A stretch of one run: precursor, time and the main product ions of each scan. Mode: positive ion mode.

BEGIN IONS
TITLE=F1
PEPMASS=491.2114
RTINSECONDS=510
189.128 5
257.091 100
258.107 12
295.178 5
392.255 3
409.305 4
437.227 5
448.208 7
454.140 3
455.149 5
456.293 5
471.177 10
472.195 21
473.253 23
474.210 7
475.114 5
END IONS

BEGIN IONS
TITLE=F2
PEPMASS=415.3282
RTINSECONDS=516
119.146 100
120.100 9
127.071 7
133.103 14
259.040 12
277.071 17
279.049 10
295.062 38
296.106 4
395.166 6
396.132 6
397.128 21
END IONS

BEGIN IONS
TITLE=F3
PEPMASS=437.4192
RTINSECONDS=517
177.076 11
205.139 9
241.184 10
243.171 11
253.100 11
265.123 9
280.099 11
281.138 21
282.299 9
283.107 54
285.139 21
295.084 10
303.097 50
305.120 9
311.148 12
335.158 9
380.779 9
390.167 9
391.000 11
393.188 20
400.184 11
401.243 10
402.059 10
403.182 26
418.184 84
419.206 54
420.191 26
421.231 100
END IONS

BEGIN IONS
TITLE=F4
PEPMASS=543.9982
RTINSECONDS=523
219.024 7
239.097 6
318.325 10
343.159 7
391.137 8
393.198 6
408.227 6
409.211 7
436.214 6
452.084 20
453.245 8
462.149 12
479.186 7
482.252 7
496.120 8
497.259 11
498.209 14
499.152 12
507.192 9
508.140 17
509.202 8
510.255 6
514.094 10
524.252 58
525.265 40
526.241 100
527.172 46
528.145 7
END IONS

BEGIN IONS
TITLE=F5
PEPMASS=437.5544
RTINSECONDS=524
171.085 10
173.052 10
187.099 9
225.131 9
227.057 17
267.190 14
281.158 16
283.149 24
285.193 37
293.177 10
295.125 8
303.093 19
311.105 13
333.128 9
363.209 8
375.292 10
381.145 18
390.097 12
391.006 9
391.259 13
393.255 36
401.253 10
403.198 26
409.298 8
418.206 25
419.178 65
420.262 30
421.225 100
END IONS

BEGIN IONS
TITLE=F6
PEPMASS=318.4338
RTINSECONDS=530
265.190 7
270.306 4
282.260 55
283.290 11
300.270 100
301.236 14
END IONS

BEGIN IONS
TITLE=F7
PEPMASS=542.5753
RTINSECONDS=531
279.179 12
309.161 12
318.264 14
321.184 18
322.196 12
345.167 15
373.135 19
390.226 12
391.194 30
409.330 40
410.277 16
418.204 17
434.147 14
448.205 25
451.074 17
462.155 33
463.173 21
469.223 15
481.234 16
496.267 12
497.243 12
506.243 15
507.336 35
508.171 17
523.139 19
524.222 100
525.204 52
526.221 72
END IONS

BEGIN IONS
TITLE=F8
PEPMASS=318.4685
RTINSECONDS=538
252.232 4
265.181 3
270.318 5
274.029 5
282.262 60
299.191 11
300.277 100
301.282 15
END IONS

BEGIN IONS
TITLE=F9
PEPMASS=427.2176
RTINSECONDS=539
175.148 5
217.087 4
245.160 6
263.131 12
269.176 15
270.107 3
285.157 4
287.148 5
297.231 3
307.200 3
337.218 5
339.194 4
389.313 3
391.265 26
392.270 6
407.253 14
408.304 6
409.261 100
410.267 29
END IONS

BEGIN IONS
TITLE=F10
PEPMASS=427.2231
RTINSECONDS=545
171.053 11
211.119 14
215.143 8
231.077 13
245.154 7
247.167 8
263.122 11
264.265 32
265.234 18
269.197 9
282.202 8
283.236 13
285.173 9
300.338 10
301.222 9
319.198 10
325.217 9
371.191 10
379.230 8
389.275 100
390.233 31
391.232 21
396.261 95
397.293 35
407.211 85
408.271 68
409.241 98
410.291 36
END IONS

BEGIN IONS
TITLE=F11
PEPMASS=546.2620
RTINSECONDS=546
351.140 5
384.283 10
402.280 5
422.304 8
448.384 7
449.270 4
466.392 6
467.361 4
485.324 4
510.322 6
527.231 12
528.308 100
529.315 38
530.149 5
END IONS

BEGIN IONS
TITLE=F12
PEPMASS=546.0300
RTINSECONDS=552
295.256 7
321.210 6
323.165 5
337.190 14
339.186 17
384.353 5
400.293 5
402.304 8
408.092 18
409.122 7
418.172 5
420.177 5
436.204 5
448.216 5
480.227 8
483.194 11
498.255 10
500.122 5
502.194 5
508.291 13
509.142 13
510.268 10
514.237 6
516.200 6
526.266 100
527.223 59
528.269 68
529.208 36
END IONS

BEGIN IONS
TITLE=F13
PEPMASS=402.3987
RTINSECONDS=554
128.079 18
145.039 12
146.098 100
193.162 9
261.041 7
265.058 8
272.997 11
282.145 12
287.147 12
291.002 10
296.130 8
300.218 18
302.905 14
339.026 7
340.834 7
342.099 21
343.232 10
355.066 10
365.272 10
366.237 17
367.203 8
373.022 22
375.162 14
383.219 31
384.344 51
385.192 32
387.431 14
388.035 30
END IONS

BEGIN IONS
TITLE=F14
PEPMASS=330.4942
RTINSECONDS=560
226.272 3
242.959 3
256.251 5
267.237 5
284.241 7
294.255 69
295.226 7
312.231 100
313.256 41
END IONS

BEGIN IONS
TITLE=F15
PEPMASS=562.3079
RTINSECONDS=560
293.232 7
311.236 4
347.184 9
374.288 5
420.141 8
428.321 4
435.160 5
438.156 7
446.185 22
447.203 8
481.186 9
483.309 5
491.132 9
508.155 11
508.405 5
509.192 40
510.155 10
511.202 7
514.227 4
525.203 8
526.231 64
527.205 35
528.101 6
542.267 6
543.177 21
544.196 100
545.193 44
546.190 19
END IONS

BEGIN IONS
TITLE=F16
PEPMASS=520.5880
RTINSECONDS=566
184.031 100
486.288 4
502.281 67
503.305 30
504.200 10
504.352 3
END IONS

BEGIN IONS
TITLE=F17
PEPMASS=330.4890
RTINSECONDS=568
174.991 21
178.178 9
205.147 11
213.090 35
225.991 26
246.928 7
255.086 11
267.181 10
279.142 16
283.129 11
284.112 9
285.240 14
294.319 66
295.370 13
304.053 9
309.272 18
310.894 13
312.266 100
312.970 18
320.178 11
320.710 10
END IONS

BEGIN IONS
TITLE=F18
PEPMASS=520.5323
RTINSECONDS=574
184.073 33
500.263 3
501.352 3
502.296 100
503.272 37
504.294 8
END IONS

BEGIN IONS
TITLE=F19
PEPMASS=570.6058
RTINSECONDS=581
232.056 7
295.303 13
314.209 10
323.216 37
324.214 10
332.078 13
334.115 18
404.233 9
421.182 8
434.165 7
437.199 8
462.197 11
464.219 10
482.296 11
488.208 17
492.280 18
502.174 7
509.333 7
510.248 39
511.224 9
526.203 19
527.221 8
534.269 26
551.262 24
552.253 100
553.316 45
554.190 26
555.207 15
END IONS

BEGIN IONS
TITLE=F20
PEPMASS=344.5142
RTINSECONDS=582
120.152 100
121.134 5
244.962 3
268.236 4
282.308 5
300.305 89
301.335 15
326.268 3
END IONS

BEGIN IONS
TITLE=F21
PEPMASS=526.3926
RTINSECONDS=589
154.071 3
269.144 6
321.235 3
349.295 4
366.279 5
375.319 3
393.310 31
394.308 8
406.287 4
420.297 4
482.292 100
483.252 31
490.274 11
506.281 12
507.381 33
508.334 31
509.371 17
510.227 11
510.436 4
END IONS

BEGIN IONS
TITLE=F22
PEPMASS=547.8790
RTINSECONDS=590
297.283 3
339.114 4
351.206 3
376.119 6
394.022 3
395.360 14
422.222 4
460.179 3
466.214 3
474.255 4
476.174 3
482.207 4
484.202 4
485.299 7
490.237 8
494.173 4
501.237 7
510.252 13
511.287 12
512.227 5
513.267 5
514.270 4
518.184 5
527.817 5
528.236 62
529.205 100
530.196 65
531.188 27
END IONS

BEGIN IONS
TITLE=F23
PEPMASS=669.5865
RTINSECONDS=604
243.037 19
271.148 21
287.139 45
331.125 32
375.171 17
414.292 19
419.205 66
420.172 31
435.199 33
557.276 56
562.302 16
570.258 31
571.206 17
597.188 69
598.211 40
602.008 15
606.072 19
609.241 24
623.108 20
624.362 25
625.154 15
632.191 26
633.057 26
635.315 25
650.304 98
651.289 100
652.274 69
653.397 25
END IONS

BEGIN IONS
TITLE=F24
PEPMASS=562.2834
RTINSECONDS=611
337.167 3
347.223 6
363.191 3
403.200 9
438.226 5
439.249 4
481.224 11
482.276 3
483.228 4
491.173 4
497.141 6
499.281 5
500.219 3
509.254 45
510.200 21
514.186 9
515.264 6
516.214 3
526.237 43
527.192 32
528.143 8
543.237 4
544.196 75
544.613 5
545.182 100
545.841 4
546.139 27
547.197 4
END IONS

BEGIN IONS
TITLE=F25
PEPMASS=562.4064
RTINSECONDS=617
253.260 7
255.112 7
279.127 6
281.185 8
282.253 16
295.281 8
403.200 6
420.215 10
435.138 7
436.255 8
438.171 14
439.222 6
453.128 9
481.203 9
482.226 9
499.239 10
508.313 8
509.205 40
510.256 17
516.193 16
525.220 9
526.229 100
527.248 45
528.192 7
543.206 72
544.178 94
545.193 93
546.177 26
END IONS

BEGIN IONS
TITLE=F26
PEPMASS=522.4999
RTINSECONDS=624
184.058 27
210.053 8
238.102 6
265.187 6
305.078 7
320.210 6
335.158 9
377.084 6
380.235 8
389.120 4
391.192 4
458.083 6
458.866 5
461.237 8
463.190 5
468.084 5
478.191 6
479.420 4
483.053 4
488.311 10
499.338 5
503.143 24
503.711 9
504.298 100
504.930 4
505.353 40
506.232 16
515.089 4
END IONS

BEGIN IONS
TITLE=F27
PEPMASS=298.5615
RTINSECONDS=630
121.145 3
143.138 17
163.022 10
180.179 33
227.053 7
243.240 10
261.123 36
262.209 13
269.303 30
270.219 27
279.061 100
279.252 74
279.925 32
280.216 37
282.146 5
END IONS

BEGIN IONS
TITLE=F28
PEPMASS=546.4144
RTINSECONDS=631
255.145 12
467.305 4
483.232 7
499.247 5
501.235 4
510.257 10
511.241 17
512.215 5
528.260 8
529.237 100
530.186 33
531.198 5
END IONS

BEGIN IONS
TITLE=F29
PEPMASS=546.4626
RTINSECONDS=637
227.146 4
255.155 18
266.061 4
335.098 6
361.204 6
381.131 4
387.194 4
442.221 5
443.254 8
465.248 5
467.255 8
471.266 4
483.238 9
484.217 4
485.267 7
492.285 14
493.265 9
499.252 9
509.249 8
510.256 24
511.230 45
512.206 12
515.275 7
527.233 92
528.258 36
529.205 100
530.182 36
531.217 4
END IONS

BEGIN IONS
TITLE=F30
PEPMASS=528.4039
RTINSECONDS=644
229.158 6
254.152 8
255.206 26
256.173 6
282.085 4
311.186 8
335.183 10
377.313 3
378.281 3
404.208 5
420.273 3
421.190 3
422.197 8
444.184 3
467.303 3
469.320 3
470.244 3
482.289 11
483.286 11
485.247 8
498.282 3
499.227 3
500.238 4
509.197 4
510.259 46
511.263 26
512.245 100
END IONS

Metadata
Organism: Fungi
Mass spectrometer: amaZon X
Preparation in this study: Crude extracts of fungal strains in pure culture analysed by UPLC-ESI-MS/MS on an amaZon X ion trap.
Method: UPLC-ESI-MS/MS, amaZon X
Material: crude extract of pure fungal culture
Setting: root endosphere isolate
Data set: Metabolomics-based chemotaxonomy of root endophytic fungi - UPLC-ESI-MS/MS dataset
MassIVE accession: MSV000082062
